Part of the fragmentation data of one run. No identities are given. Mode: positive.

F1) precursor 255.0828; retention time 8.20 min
58.0625 [0.359]
69.0709 [0.145]
84.9567 [0.770]
111.0433 [0.256]
112.1086 [0.521]
114.0915 [0.518]
127.0059 [0.359]
135.0778 [0.209]
139.0067 [0.210]
156.8998 [0.813]
166.9489 [0.352]
167.0687 [0.369]
172.9551 [0.980]
179.0427 [0.168]
188.9477 [0.289]
190.9106 [1.000]
190.9670 [0.339]
194.9288 [0.289]
204.8889 [0.353]
204.9311 [0.379]
204.9568 [0.202]
204.9799 [0.870]
205.0611 [0.329]
208.9129 [0.186]
216.9164 [0.394]
218.8920 [0.214]
219.0987 [0.354]
219.9191 [0.586]
222.9367 [0.545]
222.9530 [0.336]
223.0829 [0.436]
226.8302 [0.299]
226.8468 [0.163]
226.9432 [0.295]
236.9613 [0.420]
238.1492 [0.483]

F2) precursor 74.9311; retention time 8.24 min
50.9722 [0.113]
65.9755 [0.042]
67.3492 [0.023]
69.1965 [0.084]
74.9307 [1.000]

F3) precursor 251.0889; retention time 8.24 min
74.9320 [0.142]
84.0819 [0.450]
84.9561 [0.160]
123.0814 [0.183]
127.9532 [0.274]
139.0568 [0.164]
140.9217 [0.229]
141.0186 [0.190]
142.9851 [0.021]
161.0280 [0.027]
161.0952 [0.222]
162.1017 [0.151]
168.8657 [0.385]
168.9536 [0.087]
172.9759 [0.317]
175.0092 [0.255]
182.8813 [0.096]
184.9311 [0.240]
193.0825 [1.000]
193.1394 [0.067]
196.8940 [0.066]
200.9262 [0.827]
200.9634 [0.337]
204.9241 [0.069]
204.9871 [0.128]
205.1928 [0.156]
205.9099 [0.066]
214.9431 [0.139]
218.8891 [0.142]
218.9045 [0.051]
219.0423 [0.089]
232.9468 [0.296]
233.9229 [0.240]
234.0056 [0.038]
251.0864 [0.315]

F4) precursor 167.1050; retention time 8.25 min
54.9861 [0.436]
58.9438 [0.443]
74.9311 [0.470]
74.9487 [0.122]
84.9590 [0.276]
86.9353 [0.298]
88.9549 [0.746]
88.9666 [0.372]
92.9936 [1.000]
93.0315 [0.046]
98.9854 [0.463]
102.9347 [0.467]
102.9515 [0.271]
102.9778 [0.020]
103.0071 [0.650]
103.0344 [0.024]
104.9514 [0.365]
107.0844 [0.361]
111.9808 [0.601]
116.9557 [0.679]
117.0029 [0.022]
117.0325 [0.255]
119.0075 [0.333]
120.9219 [0.151]
120.9561 [0.490]
121.0016 [0.118]
134.9115 [0.334]
146.9333 [0.310]
146.9559 [0.037]
148.9498 [0.153]

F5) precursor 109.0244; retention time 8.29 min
76.9281 [0.268]
78.0690 [0.011]
79.0138 [0.354]
84.9600 [0.051]
88.9906 [0.032]
90.9787 [0.038]
93.0284 [0.016]
99.9473 [0.065]
107.0083 [0.033]
109.0248 [1.000]

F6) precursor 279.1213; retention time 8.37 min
86.0976 [0.037]
86.9610 [0.065]
100.1108 [0.156]
113.0975 [0.100]
115.0768 [0.123]
117.1383 [0.139]
120.0789 [0.025]
120.9715 [0.047]
140.9150 [0.037]
148.0072 [0.014]
167.0144 [0.077]
172.8848 [0.018]
174.0522 [0.032]
175.0303 [0.066]
177.9016 [0.078]
191.1036 [0.162]
196.8948 [0.015]
200.7668 [0.024]
200.7961 [0.016]
200.9738 [0.057]
201.0307 [0.024]
210.9185 [0.110]
214.9178 [0.036]
214.9392 [0.048]
222.9167 [0.017]
227.8692 [0.024]
232.9546 [0.093]
233.0692 [0.133]
242.8788 [0.036]
242.9343 [0.176]
246.9579 [0.030]
247.0265 [0.065]
247.0621 [0.021]
259.8991 [0.029]
261.0992 [0.027]
279.1202 [1.000]

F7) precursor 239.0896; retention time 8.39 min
64.9767 [0.136]
81.0330 [0.508]
84.9594 [1.000]
116.9346 [0.215]
150.0976 [0.443]
151.0775 [0.506]
160.9415 [0.876]
161.0287 [0.420]
161.0600 [0.607]
165.9735 [0.178]
166.8888 [0.519]
173.9380 [0.189]
174.9527 [0.938]
178.8928 [0.068]
178.9926 [0.482]
179.0207 [0.218]
181.0871 [0.421]
188.9659 [0.325]
189.9055 [0.219]
192.9606 [0.392]
197.0681 [0.308]
206.8842 [0.439]
206.9138 [0.144]
207.0980 [0.550]
208.9133 [0.482]
221.0352 [0.091]
221.0750 [0.313]
239.0913 [0.163]

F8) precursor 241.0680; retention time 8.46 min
57.0337 [0.152]
57.0680 [0.278]
83.0107 [0.172]
83.0223 [0.080]
84.9580 [0.265]
86.0937 [0.127]
107.0084 [0.067]
107.1343 [0.053]
107.9957 [0.084]
125.0584 [0.102]
159.0674 [0.262]
163.9638 [0.247]
170.0650 [0.188]
170.0775 [0.046]
172.9322 [0.401]
173.0677 [0.222]
175.0100 [0.206]
180.8939 [0.454]
180.9216 [0.072]
185.8922 [0.412]
190.9403 [1.000]
194.9629 [0.284]
241.0696 [0.265]

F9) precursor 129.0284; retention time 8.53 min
54.9843 [0.138]
56.9401 [0.105]
56.9627 [0.087]
62.9819 [0.075]
64.9763 [0.140]
68.9820 [0.232]
69.0684 [0.346]
72.9367 [0.091]
75.0009 [0.167]
76.9951 [0.078]
79.0132 [0.203]
83.0090 [0.074]
84.9618 [0.254]
85.0119 [0.199]
85.0242 [0.098]
86.9906 [0.091]
94.9862 [0.078]
97.0039 [1.000]
98.9762 [0.161]
100.9880 [0.037]
101.0585 [0.089]
109.0247 [0.061]
111.1129 [0.053]
124.9903 [0.101]

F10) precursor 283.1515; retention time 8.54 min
119.0501 [0.043]
123.0273 [0.074]
124.9906 [0.039]
125.0243 [0.057]
139.0719 [0.122]
167.0689 [0.165]
169.0448 [0.122]
170.9393 [0.041]
183.0648 [0.067]
185.0381 [0.081]
185.8950 [0.055]
189.0236 [0.053]
195.1355 [0.338]
202.2218 [0.029]
206.0513 [0.072]
211.9925 [0.043]
214.9484 [0.035]
218.9326 [0.175]
218.9576 [0.099]
219.0336 [0.071]
219.9619 [0.056]
220.8698 [0.168]
222.9291 [0.039]
228.8871 [0.035]
228.9324 [0.031]
228.9989 [0.060]
232.9547 [0.365]
235.8550 [0.128]
236.8553 [0.172]
246.8870 [0.120]
246.9583 [0.082]
247.1933 [0.099]
264.9821 [0.058]
265.1015 [0.121]
265.1381 [0.091]
283.1528 [1.000]

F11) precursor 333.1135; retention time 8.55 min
84.9629 [0.043]
111.0323 [0.021]
115.0121 [0.067]
139.0909 [0.066]
169.0836 [0.016]
171.0393 [0.037]
172.9396 [0.015]
173.0631 [0.013]
194.9648 [0.071]
201.0062 [0.054]
203.9330 [0.071]
204.8893 [0.019]
215.0824 [0.017]
221.8766 [0.055]
221.8969 [0.017]
223.9426 [0.016]
225.0380 [0.017]
230.8091 [0.046]
236.8562 [0.040]
248.9798 [0.048]
264.9259 [0.043]
264.9710 [0.044]
267.8869 [0.052]
268.9275 [0.063]
269.0434 [0.026]
269.0603 [0.043]
269.8408 [0.015]
271.9165 [0.041]
278.9417 [0.029]
279.9015 [0.083]
282.8326 [0.067]
282.8965 [0.070]
282.9352 [0.017]
298.3575 [0.029]
300.8297 [0.047]
333.1143 [1.000]

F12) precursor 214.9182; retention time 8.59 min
86.0938 [0.032]
109.1014 [0.143]
140.9194 [0.065]
179.0656 [0.082]
182.8743 [0.088]
182.9365 [0.770]
182.9636 [0.200]
186.9997 [0.065]
196.9583 [0.089]
196.9848 [0.332]
198.9789 [0.076]
201.0055 [0.094]
204.8857 [0.141]
205.9563 [0.018]
214.9175 [1.000]

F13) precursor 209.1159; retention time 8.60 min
64.0693 [0.013]
80.9463 [0.033]
88.9522 [0.027]
130.9661 [0.041]
167.9044 [0.044]
170.0043 [0.053]
176.9726 [0.147]
177.0189 [0.007]
190.9288 [0.021]
190.9722 [0.021]
191.1063 [0.012]
209.1151 [1.000]

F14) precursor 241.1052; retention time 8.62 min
84.9604 [0.098]
109.0642 [0.064]
134.9404 [0.067]
148.9564 [0.174]
159.0636 [0.179]
162.9342 [0.092]
163.0540 [0.119]
172.8434 [0.088]
176.9551 [0.341]
195.0615 [0.068]
196.0942 [0.021]
222.8779 [0.056]
223.0277 [0.295]
223.0897 [0.151]
241.1048 [1.000]

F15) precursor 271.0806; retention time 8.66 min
61.0389 [0.099]
93.1157 [0.021]
123.0825 [0.057]
149.0238 [0.176]
151.0010 [0.130]
151.0323 [0.014]
154.0712 [0.033]
162.8943 [0.084]
177.8561 [0.062]
179.0304 [0.119]
188.9128 [0.024]
189.1266 [0.051]
197.0837 [0.034]
206.8831 [0.080]
210.1476 [0.186]
213.2046 [0.050]
224.9105 [0.133]
225.0359 [0.079]
225.0726 [0.407]
225.1182 [0.014]
232.9489 [0.033]
239.0648 [0.206]
252.9595 [0.063]
271.0802 [1.000]

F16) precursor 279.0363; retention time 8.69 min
69.0172 [0.052]
98.0345 [0.061]
121.0290 [0.178]
138.9713 [0.071]
140.9165 [0.074]
149.0239 [1.000]
149.0801 [0.025]
159.9978 [0.073]
189.0000 [0.104]
191.1075 [0.039]
193.0458 [0.123]
194.0536 [0.106]
198.9471 [0.247]
201.0426 [0.099]
202.9035 [0.239]
205.0783 [0.064]
210.8541 [0.079]
214.8778 [0.099]
216.9247 [0.028]
217.0042 [0.477]
217.0546 [0.023]
233.0271 [0.209]
233.1081 [0.039]
235.0057 [0.050]
246.9534 [0.085]
247.8624 [0.194]
260.9457 [0.211]
279.0376 [0.137]

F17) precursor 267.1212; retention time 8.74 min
74.9281 [0.080]
80.9459 [0.236]
123.0773 [0.256]
134.9740 [0.143]
136.9297 [0.200]
139.0371 [0.387]
149.0202 [0.657]
150.0635 [0.139]
158.0523 [0.763]
162.9726 [0.199]
172.9275 [0.368]
173.8671 [0.124]
174.8754 [0.177]
176.8937 [0.278]
179.0673 [0.350]
181.0833 [0.490]
182.9343 [0.280]
189.0389 [0.249]
190.9411 [0.193]
194.0528 [0.249]
198.8920 [0.159]
203.1026 [0.077]
204.9068 [0.246]
205.1041 [0.356]
206.8950 [0.217]
208.8866 [0.219]
209.0789 [0.320]
209.1654 [0.274]
216.9426 [0.561]
217.0845 [0.190]
220.8729 [0.253]
221.1166 [0.201]
231.9525 [0.094]
235.1404 [0.428]
250.1044 [0.106]
267.1214 [1.000]

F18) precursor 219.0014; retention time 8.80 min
70.9800 [0.952]
71.0478 [0.413]
83.0835 [0.431]
84.0821 [0.256]
84.9602 [0.898]
86.0937 [0.097]
114.9848 [0.198]
115.0108 [0.031]
117.0023 [0.039]
120.9520 [0.043]
122.9244 [0.120]
125.9559 [0.229]
128.8939 [0.098]
138.9180 [0.158]
138.9801 [0.184]
140.9237 [0.457]
140.9852 [0.055]
141.0232 [0.240]
142.9814 [0.192]
146.9268 [0.199]
152.9797 [0.089]
156.0319 [0.068]
156.9438 [0.186]
157.0618 [0.055]
165.0555 [0.152]
168.9932 [0.743]
169.0155 [0.200]
175.0078 [1.000]
177.2253 [0.062]
186.9767 [0.120]
187.0018 [0.067]
187.0235 [0.184]
189.0290 [0.339]
193.0188 [0.113]
194.9305 [0.075]
201.0033 [0.235]

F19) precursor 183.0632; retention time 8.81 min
67.0545 [0.089]
84.9609 [0.542]
89.0009 [0.034]
98.9717 [0.305]
103.0162 [0.253]
113.0554 [0.068]
118.9198 [0.147]
118.9660 [0.206]
120.9437 [0.283]
121.0018 [0.081]
125.9698 [0.108]
132.9776 [0.142]
133.0262 [0.213]
134.8839 [0.100]
134.9662 [0.182]
136.9319 [1.000]
136.9674 [0.040]
138.9101 [0.106]
144.9345 [0.090]
146.9355 [0.175]
151.0260 [0.165]
152.8654 [0.092]
156.0793 [0.050]

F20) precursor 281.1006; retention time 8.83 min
84.9368 [0.061]
84.9596 [0.242]
137.0551 [0.272]
137.0762 [0.052]
137.1009 [0.008]
140.9152 [0.069]
161.1344 [0.227]
163.0362 [0.116]
177.0911 [0.067]
182.9331 [0.102]
188.9132 [0.254]
188.9822 [0.008]
189.0540 [0.194]
193.0819 [0.291]
198.9327 [0.329]
199.9314 [0.090]
205.1480 [0.041]
212.8979 [0.122]
212.9472 [0.198]
214.1136 [0.032]
221.0714 [0.170]
224.9827 [0.074]
230.9074 [0.090]
230.9597 [0.223]
231.9554 [0.190]
239.0904 [0.213]
239.1220 [0.009]
244.9669 [0.154]
248.9626 [0.055]
249.1064 [0.070]
252.9329 [0.073]
262.9283 [0.068]
281.1013 [1.000]

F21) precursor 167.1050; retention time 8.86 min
58.9400 [0.149]
84.9589 [0.339]
86.9374 [0.025]
86.9750 [0.181]
88.9539 [1.000]
88.9809 [0.028]
98.9887 [0.215]
102.9333 [0.703]
104.9485 [0.163]
104.9658 [0.109]
105.0103 [0.506]
107.0877 [0.233]
108.9658 [0.098]
111.9828 [0.062]
120.9528 [0.586]
135.0193 [0.438]
135.0696 [0.020]
137.0395 [0.031]
138.9638 [0.032]
148.9553 [0.034]
154.0629 [0.138]

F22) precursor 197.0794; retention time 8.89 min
68.9823 [0.446]
83.0199 [1.000]
88.9781 [0.342]
99.0799 [0.284]
102.9707 [0.044]
105.0664 [0.038]
107.0480 [0.048]
116.9842 [0.333]
121.0699 [0.234]
121.9478 [0.179]
123.0246 [0.253]
123.9061 [0.128]
130.9574 [0.343]
132.8979 [0.317]
135.0907 [0.291]
135.1177 [0.045]
136.9299 [0.246]
147.0043 [0.346]
147.0397 [0.761]
147.0903 [0.255]
150.9917 [0.224]
162.9188 [0.451]
164.9013 [0.272]
164.9419 [0.359]
165.0215 [0.271]
165.0839 [0.386]
167.0025 [0.487]
167.0228 [0.163]
175.0851 [0.104]
175.1354 [0.542]
177.8459 [0.089]
182.1532 [0.623]
187.0983 [0.358]
194.8617 [0.156]
195.0119 [0.231]

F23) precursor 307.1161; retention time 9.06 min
69.0692 [0.167]
95.0834 [0.120]
144.0686 [0.200]
169.0142 [0.184]
184.9173 [0.150]
185.8731 [0.008]
191.1011 [0.078]
193.0186 [0.051]
194.9329 [0.010]
205.8209 [0.025]
212.9306 [0.101]
214.9137 [0.081]
214.9299 [0.018]
218.8997 [0.057]
220.8822 [0.162]
227.9319 [0.065]
230.8894 [0.196]
235.0274 [0.055]
237.0000 [0.014]
238.8842 [0.054]
242.9378 [0.175]
243.0580 [0.044]
247.8525 [0.201]
247.9382 [0.015]
256.9100 [0.051]
258.2317 [0.026]
259.1184 [0.064]
260.8848 [0.047]
270.9380 [0.077]
288.8955 [0.283]
289.1436 [0.074]
307.1179 [1.000]

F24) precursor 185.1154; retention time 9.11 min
81.0462 [0.149]
84.9573 [0.946]
84.9784 [0.075]
84.9877 [0.033]
105.0088 [0.206]
111.0835 [0.747]
120.9514 [0.249]
121.0058 [0.729]
121.0379 [0.037]
122.9688 [0.533]
130.9485 [0.372]
134.9729 [1.000]
135.0206 [0.293]
136.9847 [0.244]
152.9758 [0.383]
185.1175 [0.780]

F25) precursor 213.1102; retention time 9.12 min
56.9646 [0.250]
83.0229 [0.173]
83.0349 [0.041]
84.9592 [0.112]
107.0872 [0.068]
110.0526 [0.041]
115.0788 [0.347]
134.9427 [0.648]
137.0815 [0.149]
148.9603 [0.192]
149.0222 [0.188]
151.0419 [0.089]
151.9201 [0.117]
152.9486 [0.476]
153.0027 [0.022]
162.9371 [0.106]
163.0158 [0.489]
166.9289 [0.214]
166.9644 [0.022]
176.9292 [0.250]
177.1082 [0.100]
180.9738 [0.171]
181.0741 [0.045]
194.8532 [0.132]
194.9224 [0.187]
195.0339 [1.000]
195.0955 [0.259]

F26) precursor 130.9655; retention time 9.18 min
58.0737 [0.033]
84.9604 [1.000]
102.9346 [0.056]
130.9644 [0.630]

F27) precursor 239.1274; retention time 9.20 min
57.0711 [0.473]
84.9576 [0.272]
84.9784 [0.032]
85.0939 [0.461]
119.0815 [0.367]
132.8821 [0.305]
138.0878 [0.326]
160.9363 [1.000]
160.9910 [0.198]
162.0751 [0.031]
162.8951 [0.461]
162.9605 [0.021]
173.9236 [0.317]
174.9262 [0.459]
174.9606 [0.178]
177.0217 [0.228]
191.9668 [0.374]
192.9656 [0.172]
192.9941 [0.067]
195.0895 [0.416]
203.1762 [0.042]
206.8890 [0.420]
206.9566 [0.801]
220.9043 [0.142]
221.0785 [0.221]
226.8904 [0.318]
239.1247 [0.907]

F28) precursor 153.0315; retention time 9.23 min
88.9515 [0.083]
105.8827 [0.015]
107.0840 [0.058]
109.1000 [0.023]
112.9879 [0.018]
120.9340 [0.100]
120.9770 [0.656]
121.0033 [0.112]
122.9695 [0.103]
123.0176 [0.068]
125.0592 [0.070]
125.1321 [0.075]
134.9590 [0.038]
135.0239 [0.200]
136.9285 [0.154]
143.9211 [0.074]
143.9727 [0.131]
144.9585 [0.034]
153.0312 [1.000]

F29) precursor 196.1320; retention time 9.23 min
55.0531 [0.476]
67.0231 [0.081]
69.0714 [0.855]
76.9307 [0.941]
82.9644 [0.270]
84.9643 [0.121]
118.9400 [0.615]
128.0038 [0.168]
132.8980 [0.634]
134.9407 [0.117]
137.9098 [1.000]
147.9222 [0.134]
163.9193 [0.201]
164.9443 [0.883]

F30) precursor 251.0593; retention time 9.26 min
84.9625 [0.017]
146.9372 [0.032]
186.1052 [0.010]
186.8234 [0.043]
204.9813 [0.024]
214.9122 [0.029]
218.8568 [0.087]
218.9371 [0.058]
218.9723 [0.030]
219.0114 [0.023]
219.0761 [0.026]
232.8822 [0.095]
233.0456 [0.049]
233.1187 [0.015]
251.0595 [1.000]

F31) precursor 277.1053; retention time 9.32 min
84.9602 [0.840]
86.0996 [0.416]
100.1105 [0.131]
110.0611 [0.520]
124.9906 [0.176]
166.9234 [0.165]
168.9779 [0.154]
170.9619 [0.245]
170.9853 [0.405]
189.0425 [0.346]
189.0898 [0.500]
194.8591 [0.158]
198.9061 [0.510]
199.0042 [0.286]
199.1794 [0.252]
199.8911 [0.126]
201.0562 [0.230]
204.9371 [1.000]
212.9518 [0.489]
212.9886 [0.949]
213.0372 [0.402]
215.0603 [0.195]
215.0977 [0.132]
217.0842 [0.446]
218.1199 [0.310]
225.1069 [0.170]
226.9150 [0.856]
228.1608 [0.173]
231.8832 [0.805]
237.9032 [0.379]
244.8954 [0.487]
244.9168 [0.440]
244.9586 [0.143]
246.8186 [0.424]
258.9157 [0.124]
277.1064 [0.368]

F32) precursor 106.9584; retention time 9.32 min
74.9309 [1.000]
77.0180 [0.076]
89.0189 [0.297]
92.9392 [0.069]
92.9586 [0.200]
97.9565 [0.150]
97.9767 [0.190]
105.0167 [0.081]
106.9582 [0.341]

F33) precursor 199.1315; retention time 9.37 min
77.0363 [0.070]
84.9587 [0.105]
120.9558 [0.089]
126.9670 [0.222]
134.9406 [0.164]
134.9678 [0.007]
135.0765 [0.117]
139.0058 [0.122]
139.0281 [0.018]
150.9594 [0.154]
154.8581 [0.041]
154.9509 [0.038]
163.1117 [0.008]
167.0027 [0.017]
167.1620 [0.020]
180.9141 [0.049]
181.0540 [0.185]
184.9694 [0.053]
199.1327 [1.000]

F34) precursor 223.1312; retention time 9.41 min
56.9639 [0.588]
61.0387 [0.840]
61.0680 [0.024]
84.9578 [1.000]
100.9527 [0.472]
100.9754 [0.070]
107.0840 [0.138]
146.9976 [0.293]
156.9372 [0.493]
172.9326 [0.458]
172.9520 [0.606]
176.9501 [0.378]
177.0062 [0.020]
177.2283 [0.087]
186.9740 [0.284]
191.1051 [0.116]
201.9556 [0.548]
202.9100 [0.312]
204.9290 [0.467]
204.9553 [0.421]
204.9792 [0.240]
204.9996 [0.500]
223.1340 [0.430]

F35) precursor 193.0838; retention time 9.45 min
56.9633 [0.346]
58.0670 [0.476]
82.9818 [0.365]
84.9579 [0.265]
88.9704 [0.303]
116.9950 [0.552]
117.0259 [0.025]
118.9399 [0.249]
119.0467 [0.151]
127.0190 [0.106]
131.0104 [0.138]
135.0804 [0.141]
149.0768 [0.079]
154.9654 [0.298]
157.1012 [0.202]
160.9437 [0.047]
160.9933 [1.000]
161.0500 [0.034]
162.9689 [0.483]

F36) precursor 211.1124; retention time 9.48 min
84.9590 [0.494]
95.0837 [0.214]
95.1045 [0.021]
96.9920 [0.175]
97.0122 [0.026]
107.0870 [0.097]
117.0024 [0.079]
123.0201 [0.127]
140.9505 [0.301]
144.9092 [0.205]
147.0417 [0.157]
148.9171 [0.056]
160.9914 [0.284]
167.1033 [0.235]
174.9547 [0.108]
178.8899 [0.051]
178.9473 [0.022]
183.0649 [0.077]
192.9414 [0.072]
196.8955 [0.012]
211.1131 [1.000]

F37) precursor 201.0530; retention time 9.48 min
56.9627 [0.022]
68.9818 [0.226]
68.9980 [0.040]
69.0702 [0.055]
84.9604 [0.113]
101.0978 [0.026]
109.0660 [0.203]
109.0956 [0.026]
119.0840 [0.076]
136.9321 [1.000]
136.9745 [0.020]
138.9601 [0.063]
141.0541 [0.039]
142.9838 [0.085]
150.9916 [0.134]
154.9545 [0.099]
183.0652 [0.155]
185.1042 [0.102]

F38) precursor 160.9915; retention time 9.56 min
56.9647 [0.141]
58.0622 [0.058]
68.9819 [0.190]
85.0139 [0.207]
86.9932 [0.057]
97.0022 [0.024]
97.1028 [0.040]
103.0155 [0.102]
116.9306 [0.068]
117.0017 [1.000]
126.9598 [0.034]
129.0085 [0.212]
142.9417 [0.091]
160.9938 [0.355]

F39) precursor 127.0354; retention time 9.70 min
70.9807 [0.025]
76.9968 [0.031]
79.0141 [0.096]
82.9596 [0.019]
94.9733 [0.106]
95.0073 [0.292]
99.9350 [0.081]
105.0311 [0.093]
109.0246 [0.593]
109.0637 [0.013]
110.9815 [0.090]
111.0214 [0.019]
127.0356 [1.000]

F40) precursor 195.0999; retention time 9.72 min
84.9601 [1.000]
84.9877 [0.038]
97.1011 [0.199]
118.9465 [0.273]
147.0232 [0.069]
150.8703 [0.094]
162.9355 [0.189]

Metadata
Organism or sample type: Mus musculus
Instrument: 6545 Q-TOF LC/MS
Sample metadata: material: bronchoalveolar lavage fluid; latitude and longitude as deposited: 40.00 N, 83.02 W; extract: chloroform-methanol-water (1:3:1); treatment: ARDS, sham treatment; health: ARDS
Title: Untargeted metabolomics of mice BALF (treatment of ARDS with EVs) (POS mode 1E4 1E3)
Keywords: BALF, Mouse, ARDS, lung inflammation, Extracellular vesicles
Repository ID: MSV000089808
